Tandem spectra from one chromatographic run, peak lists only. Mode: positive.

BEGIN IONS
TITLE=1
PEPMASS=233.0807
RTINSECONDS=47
97.039 67
104.997 37
178.988 33
184.996 18
196.999 109
205.041 49
214.149 42
233.081 999
END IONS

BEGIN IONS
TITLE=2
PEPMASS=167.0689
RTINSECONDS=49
84.947 134
110.793 39
167.069 999
END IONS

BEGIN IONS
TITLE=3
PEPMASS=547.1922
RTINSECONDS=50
157.085 44
233.084 172
234.083 117
235.080 36
257.080 41
273.041 35
321.186 38
336.986 97
337.032 49
337.101 999
338.107 278
339.081 33
365.131 52
371.065 40
END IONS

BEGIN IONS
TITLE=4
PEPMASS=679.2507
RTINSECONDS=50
222.106 42
269.076 32
332.947 45
337.044 99
337.102 653
338.104 132
365.027 34
365.135 999
366.107 129
366.142 302
367.136 46
400.928 28
485.064 27
538.151 31
END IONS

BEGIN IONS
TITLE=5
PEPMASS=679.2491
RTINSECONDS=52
165.085 35
337.104 859
337.983 30
338.111 268
339.104 56
340.067 33
365.055 44
365.136 999
366.095 45
366.140 366
367.129 36
368.138 25
369.980 31
467.078 39
END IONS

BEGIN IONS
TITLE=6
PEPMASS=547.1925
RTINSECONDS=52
233.064 120
234.081 46
255.105 22
326.061 21
336.947 21
336.969 42
337.047 35
337.104 999
338.107 155
365.141 59
367.012 26
END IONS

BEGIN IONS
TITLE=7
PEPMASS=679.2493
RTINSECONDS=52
163.077 38
222.071 28
327.164 25
337.035 35
337.103 460
338.020 28
338.112 106
339.119 40
365.053 57
365.133 999
366.127 174
597.969 22
677.309 24
END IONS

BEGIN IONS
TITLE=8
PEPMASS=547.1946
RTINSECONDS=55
232.928 25
233.003 24
233.068 115
255.061 37
267.164 34
303.257 31
336.979 24
337.104 999
338.106 188
339.104 57
359.092 38
392.951 24
456.893 25
488.077 26
END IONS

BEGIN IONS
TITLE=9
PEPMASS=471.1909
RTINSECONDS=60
149.057 49
233.078 36
233.183 35
247.042 58
260.874 49
261.094 135
261.129 28
271.058 36
337.105 999
337.866 32
338.110 250
382.861 32
427.095 44
453.000 51
END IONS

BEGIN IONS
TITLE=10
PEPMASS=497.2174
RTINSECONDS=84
233.064 99
233.082 107
275.940 28
337.055 156
337.103 999
338.101 303
339.072 80
339.104 43
412.041 77
END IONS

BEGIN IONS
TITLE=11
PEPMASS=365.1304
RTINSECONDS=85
183.097 85
184.107 37
207.058 63
276.986 92
280.007 31
342.180 101
349.136 59
365.134 999
END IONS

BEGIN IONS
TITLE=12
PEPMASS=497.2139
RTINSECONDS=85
151.017 29
337.016 106
337.100 999
338.043 74
338.102 208
339.114 64
479.294 44
END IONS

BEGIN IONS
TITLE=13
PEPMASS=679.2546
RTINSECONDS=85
82.041 65
337.024 85
337.101 656
338.112 124
339.101 65
364.741 45
365.029 78
365.069 105
365.137 999
366.130 229
367.097 85
367.149 70
443.101 68
451.129 116
END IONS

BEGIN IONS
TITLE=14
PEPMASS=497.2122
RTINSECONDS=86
183.099 120
307.104 73
313.056 23
326.029 43
336.393 26
337.054 103
337.103 999
337.900 23
338.057 75
338.088 233
365.096 21
386.856 22
437.746 35
481.252 34
END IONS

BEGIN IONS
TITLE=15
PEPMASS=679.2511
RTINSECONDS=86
318.995 50
337.030 47
337.105 439
338.081 75
338.105 107
338.133 78
339.113 47
365.022 90
365.134 999
366.143 343
367.140 56
395.100 55
395.142 47
541.085 69
END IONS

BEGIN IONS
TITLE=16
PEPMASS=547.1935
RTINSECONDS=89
233.017 65
233.084 274
262.121 59
285.008 77
307.150 97
315.173 128
337.107 999
338.038 61
338.079 113
338.110 128
339.100 118
389.045 89
414.242 77
545.179 53
END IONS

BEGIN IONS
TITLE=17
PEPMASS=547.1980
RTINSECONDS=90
233.055 69
233.084 161
255.066 60
277.184 60
337.027 161
337.105 999
338.031 97
338.100 189
339.107 75
339.250 21
371.068 89
408.056 52
465.286 83
END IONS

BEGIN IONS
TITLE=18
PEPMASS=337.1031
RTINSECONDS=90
179.066 16
181.082 36
184.076 27
216.830 31
258.971 26
337.103 999
END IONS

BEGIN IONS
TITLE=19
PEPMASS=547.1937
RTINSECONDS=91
232.996 75
233.067 243
234.054 100
271.791 33
336.943 95
337.002 51
337.027 142
337.107 999
338.094 269
367.401 37
407.064 117
424.915 75
END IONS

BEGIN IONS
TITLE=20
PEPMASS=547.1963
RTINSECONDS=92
217.064 54
233.031 126
233.077 198
233.166 62
235.102 82
337.101 999
337.153 37
337.201 51
337.375 33
339.109 73
483.217 23
END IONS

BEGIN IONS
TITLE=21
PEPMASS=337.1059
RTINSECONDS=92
181.077 14
337.103 999
END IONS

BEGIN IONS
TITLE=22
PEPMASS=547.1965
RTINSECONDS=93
233.054 41
233.085 54
336.985 47
337.042 101
337.105 999
337.718 21
338.107 188
338.923 21
339.118 75
371.062 59
384.100 59
428.177 51
END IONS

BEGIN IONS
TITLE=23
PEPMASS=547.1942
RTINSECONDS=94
215.010 77
233.072 200
234.068 37
237.054 71
245.008 61
336.983 51
337.017 49
337.103 999
337.981 63
338.047 102
338.109 191
339.117 54
340.119 43
538.492 71
END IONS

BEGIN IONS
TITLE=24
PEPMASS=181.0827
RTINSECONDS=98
80.355 999
END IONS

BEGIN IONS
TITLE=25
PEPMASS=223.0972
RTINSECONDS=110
223.057 110
223.089 999
END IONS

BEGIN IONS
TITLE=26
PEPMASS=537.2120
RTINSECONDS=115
203.044 129
223.089 247
226.109 153
239.086 77
255.068 103
263.077 84
319.114 55
337.105 999
338.088 196
338.110 261
339.995 62
359.142 65
389.188 93
535.164 101
END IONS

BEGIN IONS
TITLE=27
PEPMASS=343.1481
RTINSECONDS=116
105.034 180
106.024 147
163.072 999
164.083 232
177.077 98
END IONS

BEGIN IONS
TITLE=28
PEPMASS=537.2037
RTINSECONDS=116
127.043 96
167.074 82
221.058 66
223.096 55
224.103 58
225.108 317
267.128 95
299.257 51
336.973 88
337.028 202
337.104 999
338.104 276
463.141 88
493.123 52
END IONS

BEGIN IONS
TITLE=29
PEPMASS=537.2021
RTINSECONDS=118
225.081 140
225.110 101
265.091 69
272.190 44
337.035 101
337.101 999
337.284 66
338.105 349
339.113 83
340.154 103
411.094 64
END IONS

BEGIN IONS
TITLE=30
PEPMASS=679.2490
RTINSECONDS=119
249.085 40
256.977 69
337.104 635
338.104 150
339.083 46
355.126 39
365.047 68
365.131 999
366.082 31
366.128 302
411.115 34
425.155 30
467.171 36
663.944 49
END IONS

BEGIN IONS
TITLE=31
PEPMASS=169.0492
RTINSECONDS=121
110.030 327
141.047 535
169.046 999
END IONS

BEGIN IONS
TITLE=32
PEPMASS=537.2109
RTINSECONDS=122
163.038 108
205.047 122
223.100 147
225.089 108
239.053 95
279.077 87
337.055 93
337.103 999
338.086 147
339.110 74
365.135 126
366.135 81
435.094 124
452.953 112
END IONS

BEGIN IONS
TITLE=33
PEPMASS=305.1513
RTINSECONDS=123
89.030 95
138.058 72
177.094 104
281.035 39
281.982 87
305.155 999
END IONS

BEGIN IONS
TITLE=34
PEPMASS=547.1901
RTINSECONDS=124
195.142 46
207.068 62
233.088 99
235.094 48
249.096 53
261.105 54
267.084 47
337.012 51
337.044 107
337.103 999
338.029 52
338.093 159
339.091 63
427.114 57
END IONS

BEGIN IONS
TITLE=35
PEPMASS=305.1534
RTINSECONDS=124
138.060 118
187.796 42
209.069 113
303.152 113
305.153 999
END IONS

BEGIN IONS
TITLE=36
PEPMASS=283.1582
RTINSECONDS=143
95.079 823
109.096 852
111.120 720
139.093 588
161.056 970
177.114 676
211.098 881
227.099 926
245.109 867
259.010 617
265.141 734
265.251 485
281.100 999
281.130 558
END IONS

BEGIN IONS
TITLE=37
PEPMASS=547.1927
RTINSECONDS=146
143.109 61
181.045 97
209.084 84
233.079 268
235.097 65
286.157 52
293.069 77
309.138 85
336.723 55
337.102 999
338.107 569
339.101 79
365.133 123
509.310 57
END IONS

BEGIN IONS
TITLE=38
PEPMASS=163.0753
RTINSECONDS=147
105.038 250
131.046 101
163.078 999
END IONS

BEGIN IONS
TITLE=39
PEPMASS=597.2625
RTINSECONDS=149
257.080 88
265.100 102
265.139 222
281.136 363
283.107 94
283.154 999
284.140 251
297.109 116
301.069 82
337.059 88
337.105 540
338.098 109
338.175 81
417.204 79
END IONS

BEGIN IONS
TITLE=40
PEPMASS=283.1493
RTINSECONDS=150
99.042 95
135.079 77
149.095 98
165.094 93
181.032 52
196.161 54
202.999 63
247.243 75
265.132 227
265.218 62
265.249 64
266.146 54
281.121 106
283.148 999
END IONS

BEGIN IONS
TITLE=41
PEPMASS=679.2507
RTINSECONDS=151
261.121 41
282.148 34
307.125 33
337.101 472
338.112 110
339.119 48
343.068 36
365.015 44
365.136 999
366.062 33
366.102 43
366.143 104
367.142 83
369.134 39
END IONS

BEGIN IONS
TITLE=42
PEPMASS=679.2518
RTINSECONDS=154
243.017 28
293.997 25
297.137 23
323.139 27
337.014 37
337.107 553
338.109 53
339.134 29
340.119 25
340.146 23
365.138 999
366.137 158
367.158 54
446.167 27
END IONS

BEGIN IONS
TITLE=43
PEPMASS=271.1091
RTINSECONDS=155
105.035 92
113.052 139
177.077 150
183.083 136
212.192 126
213.107 115
235.126 81
237.139 79
237.226 76
253.116 87
269.118 102
271.113 999
END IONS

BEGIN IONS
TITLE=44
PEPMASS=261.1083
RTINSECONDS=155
95.077 29
225.098 142
249.078 82
261.106 999
END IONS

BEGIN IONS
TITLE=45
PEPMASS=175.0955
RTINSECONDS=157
126.962 422
129.065 999
139.039 666
157.079 688
157.121 244
END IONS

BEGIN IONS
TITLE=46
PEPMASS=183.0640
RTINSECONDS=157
95.050 85
123.047 457
136.067 163
140.052 157
153.050 165
155.057 145
155.081 235
165.093 150
183.063 999
END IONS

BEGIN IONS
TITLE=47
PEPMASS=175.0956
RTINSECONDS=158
111.066 999
139.076 718
147.107 874
158.097 687
END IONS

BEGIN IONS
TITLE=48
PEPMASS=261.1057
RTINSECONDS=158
224.133 824
233.068 500
237.071 999
END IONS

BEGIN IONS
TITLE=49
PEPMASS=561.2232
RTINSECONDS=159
167.071 240
219.069 177
231.102 154
249.066 280
291.058 151
294.129 166
299.082 161
306.171 151
337.101 999
338.086 172
359.125 151
365.152 232
387.137 376
527.145 288
END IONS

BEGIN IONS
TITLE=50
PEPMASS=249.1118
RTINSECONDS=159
124.050 71
129.072 67
159.046 64
159.079 203
174.067 64
175.061 80
187.073 77
189.047 72
203.025 76
203.074 101
204.077 137
216.082 79
231.095 64
249.109 999
END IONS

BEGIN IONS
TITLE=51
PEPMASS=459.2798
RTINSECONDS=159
89.049 93
133.083 667
177.109 378
195.099 90
221.140 218
233.116 114
260.050 93
263.116 114
285.069 90
309.184 95
372.212 83
399.097 92
442.017 87
459.274 999
END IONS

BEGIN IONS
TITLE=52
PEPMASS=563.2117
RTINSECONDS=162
167.019 205
173.095 237
179.029 220
189.053 255
202.074 216
203.048 301
204.079 220
251.135 535
281.148 301
337.100 999
365.146 230
366.149 301
398.157 266
547.179 213
END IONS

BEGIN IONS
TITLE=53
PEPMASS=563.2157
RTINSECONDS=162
163.069 232
168.071 282
181.056 497
223.100 299
247.086 392
249.113 485
267.158 223
331.055 270
337.104 999
339.080 257
351.189 244
365.062 485
365.140 586
461.121 312
END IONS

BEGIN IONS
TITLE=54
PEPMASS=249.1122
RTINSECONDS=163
84.959 89
115.053 77
129.072 73
135.105 94
157.064 70
159.080 84
174.066 81
177.137 62
187.046 80
196.999 67
219.102 86
221.078 62
231.066 94
249.109 999
END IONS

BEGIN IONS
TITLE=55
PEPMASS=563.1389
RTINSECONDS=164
155.064 87
181.063 142
200.070 93
251.121 178
291.033 154
321.132 96
323.153 103
337.102 416
338.129 141
365.071 280
365.138 136
367.096 102
480.035 88
563.135 999
END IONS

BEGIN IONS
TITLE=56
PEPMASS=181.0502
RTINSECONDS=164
95.092 91
97.058 120
105.072 43
165.099 66
177.973 55
181.053 999
END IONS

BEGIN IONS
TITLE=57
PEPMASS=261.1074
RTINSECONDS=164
181.096 819
196.983 557
225.113 557
225.132 999
226.173 229
230.016 688
243.143 770
245.101 819
END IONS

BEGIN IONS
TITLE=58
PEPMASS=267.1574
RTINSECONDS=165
121.036 292
135.078 285
141.055 435
161.097 400
169.066 414
169.106 414
182.122 343
185.120 271
193.076 300
201.064 271
249.111 999
249.161 471
251.142 278
265.124 421
END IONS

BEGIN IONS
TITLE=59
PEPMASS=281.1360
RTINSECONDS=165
121.110 97
147.111 96
164.080 99
178.095 96
179.074 112
181.093 80
193.170 138
207.032 107
237.156 115
243.140 84
265.063 94
265.143 102
279.100 80
281.134 999
END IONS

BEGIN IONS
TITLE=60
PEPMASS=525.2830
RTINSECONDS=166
181.049 142
191.055 37
199.059 47
265.095 38
267.152 153
279.119 46
281.104 56
281.132 272
283.160 82
285.056 37
337.097 190
343.107 53
523.218 36
525.281 999
END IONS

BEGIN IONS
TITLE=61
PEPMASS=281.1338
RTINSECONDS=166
99.046 203
105.030 151
139.037 243
153.080 151
165.091 243
189.091 200
221.125 146
222.074 197
239.038 151
244.100 178
247.122 246
247.157 146
263.160 200
281.136 999
END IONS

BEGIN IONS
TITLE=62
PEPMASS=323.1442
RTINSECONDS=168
141.092 98
146.102 106
155.020 106
175.082 133
201.076 100
213.155 108
215.008 112
247.238 125
258.998 145
289.130 106
289.164 87
293.224 108
305.139 149
323.144 999
END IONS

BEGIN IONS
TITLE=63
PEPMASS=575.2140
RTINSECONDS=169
225.120 78
233.084 93
235.076 114
251.086 81
261.114 226
281.113 81
307.157 142
335.120 84
337.104 455
338.113 181
365.136 999
366.125 211
417.138 76
575.206 890
END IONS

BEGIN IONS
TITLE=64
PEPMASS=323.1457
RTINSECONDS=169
105.030 76
111.079 68
118.091 134
181.036 113
184.984 59
191.987 71
245.025 112
283.254 53
305.134 84
306.073 56
313.013 73
321.129 56
321.220 65
323.146 999
END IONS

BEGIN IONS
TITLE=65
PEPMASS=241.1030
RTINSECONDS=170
109.100 104
112.041 97
143.113 95
157.022 117
163.079 181
181.047 93
181.124 99
182.139 122
195.081 119
197.015 124
207.101 157
207.138 115
215.016 88
241.106 999
END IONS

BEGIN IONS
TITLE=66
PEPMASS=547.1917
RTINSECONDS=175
155.066 57
165.037 54
233.046 68
233.080 132
249.047 75
252.101 57
300.181 55
302.115 49
337.098 999
338.109 212
339.121 86
484.168 61
486.131 50
545.184 114
END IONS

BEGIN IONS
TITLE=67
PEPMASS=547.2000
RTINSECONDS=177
99.044 71
165.070 76
227.176 87
233.039 123
233.085 152
234.148 78
249.082 70
267.163 106
271.084 75
301.118 66
304.179 78
337.045 109
337.099 999
338.110 117
END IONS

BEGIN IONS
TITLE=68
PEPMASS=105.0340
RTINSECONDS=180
104.903 178
105.033 999
105.071 274
END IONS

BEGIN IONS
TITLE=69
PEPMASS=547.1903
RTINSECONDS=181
125.059 41
193.043 44
211.078 38
233.073 100
234.087 59
307.154 69
337.000 53
337.042 71
337.103 999
338.091 135
338.111 140
339.112 122
529.224 37
547.185 71
END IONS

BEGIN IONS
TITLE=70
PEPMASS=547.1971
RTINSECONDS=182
182.089 38
233.082 121
256.044 36
261.077 37
289.102 37
291.123 81
305.144 37
307.149 128
321.137 50
337.010 70
337.052 90
337.105 999
337.152 41
338.106 257
END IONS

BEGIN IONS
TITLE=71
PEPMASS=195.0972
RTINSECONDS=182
135.117 241
161.099 273
177.091 126
177.126 230
185.050 126
195.094 999
END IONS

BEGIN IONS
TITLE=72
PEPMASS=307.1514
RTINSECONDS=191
97.098 40
105.029 43
113.056 40
153.076 42
185.065 41
195.045 47
201.089 51
204.066 48
209.151 58
263.078 53
289.132 40
305.135 120
305.174 89
307.150 999
END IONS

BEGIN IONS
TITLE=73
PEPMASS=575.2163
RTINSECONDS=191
193.085 164
261.109 564
267.107 153
269.073 131
269.140 131
283.153 142
291.130 278
295.179 164
337.099 912
338.099 291
365.129 999
366.125 140
367.165 144
575.210 221
END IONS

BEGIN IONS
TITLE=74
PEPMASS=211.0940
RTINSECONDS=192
105.031 515
137.061 103
139.101 97
149.059 999
150.065 75
151.064 80
167.100 63
173.017 75
193.123 28
END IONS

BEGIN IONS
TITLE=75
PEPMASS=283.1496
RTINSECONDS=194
105.033 276
106.031 179
119.086 155
121.058 152
127.076 145
181.048 197
181.127 166
195.040 168
246.226 171
247.232 308
265.255 226
269.127 150
281.128 171
283.148 999
END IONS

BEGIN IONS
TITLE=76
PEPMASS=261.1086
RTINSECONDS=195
95.090 999
169.109 662
174.024 567
179.141 783
184.148 783
219.105 378
225.108 850
243.026 769
243.131 999
244.108 769
245.070 526
250.096 540
END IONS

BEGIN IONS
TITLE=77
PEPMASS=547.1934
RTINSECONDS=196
181.050 85
185.085 29
233.075 136
335.148 31
335.177 33
336.180 22
337.103 999
338.044 24
338.105 256
339.108 39
440.123 20
END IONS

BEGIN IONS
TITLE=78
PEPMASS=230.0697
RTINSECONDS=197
105.007 142
105.036 999
149.063 351
150.064 357
160.958 137
160.986 126
178.955 138
179.002 160
181.039 131
197.015 341
207.016 131
207.058 156
215.024 589
230.069 579
END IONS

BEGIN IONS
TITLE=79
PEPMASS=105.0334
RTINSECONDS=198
95.047 151
105.032 999
END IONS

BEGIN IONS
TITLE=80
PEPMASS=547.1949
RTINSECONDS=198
233.076 180
335.170 20
337.103 999
338.109 239
339.098 38
339.169 22
END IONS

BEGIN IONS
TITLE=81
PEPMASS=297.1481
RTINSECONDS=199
105.037 366
135.082 197
198.053 183
203.144 183
209.158 191
219.078 197
223.072 490
233.118 194
237.094 234
257.247 220
279.133 417
295.087 205
295.148 374
297.145 999
END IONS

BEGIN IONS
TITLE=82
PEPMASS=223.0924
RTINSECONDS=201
105.031 999
123.037 662
137.056 415
153.092 319
173.071 84
181.123 439
END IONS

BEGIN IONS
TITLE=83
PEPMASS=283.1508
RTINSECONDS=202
97.099 320
123.025 186
135.090 181
149.093 181
163.111 155
171.115 155
223.105 197
243.031 176
265.130 216
265.186 208
275.074 189
281.150 309
281.167 234
283.148 999
END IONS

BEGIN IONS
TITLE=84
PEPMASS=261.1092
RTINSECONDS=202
91.058 931
123.115 500
137.091 770
155.100 648
165.128 500
201.092 905
217.022 486
219.085 459
221.121 486
225.104 500
243.128 526
243.154 594
245.120 446
251.117 999
END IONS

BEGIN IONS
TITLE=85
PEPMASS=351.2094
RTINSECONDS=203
109.099 393
151.057 253
157.051 313
173.135 268
209.097 318
230.076 348
235.083 696
251.087 328
293.132 686
294.178 273
315.170 258
333.210 249
349.107 417
349.155 999
END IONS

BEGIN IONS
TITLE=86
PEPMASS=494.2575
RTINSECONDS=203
171.060 201
205.114 201
249.159 269
265.139 378
267.100 204
267.142 260
277.055 210
281.187 331
285.144 234
321.171 204
479.252 236
483.268 201
491.217 251
494.264 999
END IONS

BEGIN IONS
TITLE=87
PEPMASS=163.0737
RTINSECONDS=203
105.032 170
109.980 23
119.002 79
131.046 76
163.073 999
END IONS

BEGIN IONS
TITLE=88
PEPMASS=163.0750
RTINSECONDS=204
101.101 384
105.030 999
130.049 551
END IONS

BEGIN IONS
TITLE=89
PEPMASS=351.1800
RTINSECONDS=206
105.034 503
153.062 376
189.173 570
208.083 429
235.055 409
235.090 711
249.105 396
277.107 563
293.108 543
293.134 376
307.149 999
325.137 449
349.168 409
349.200 456
END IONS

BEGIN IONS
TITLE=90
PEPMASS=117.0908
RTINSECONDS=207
87.043 43
89.061 115
117.090 999
END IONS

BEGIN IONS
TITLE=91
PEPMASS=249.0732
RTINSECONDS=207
105.034 116
109.006 170
129.054 356
130.066 104
177.157 93
190.057 93
215.016 66
215.040 45
249.075 999
END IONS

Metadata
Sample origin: Homo sapiens
Instrument: maXis
Method: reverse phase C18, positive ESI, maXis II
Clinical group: deceased
Extract: 80% methanol
Material: skin swab
Treatment: decomposition of donor body outdoors
Data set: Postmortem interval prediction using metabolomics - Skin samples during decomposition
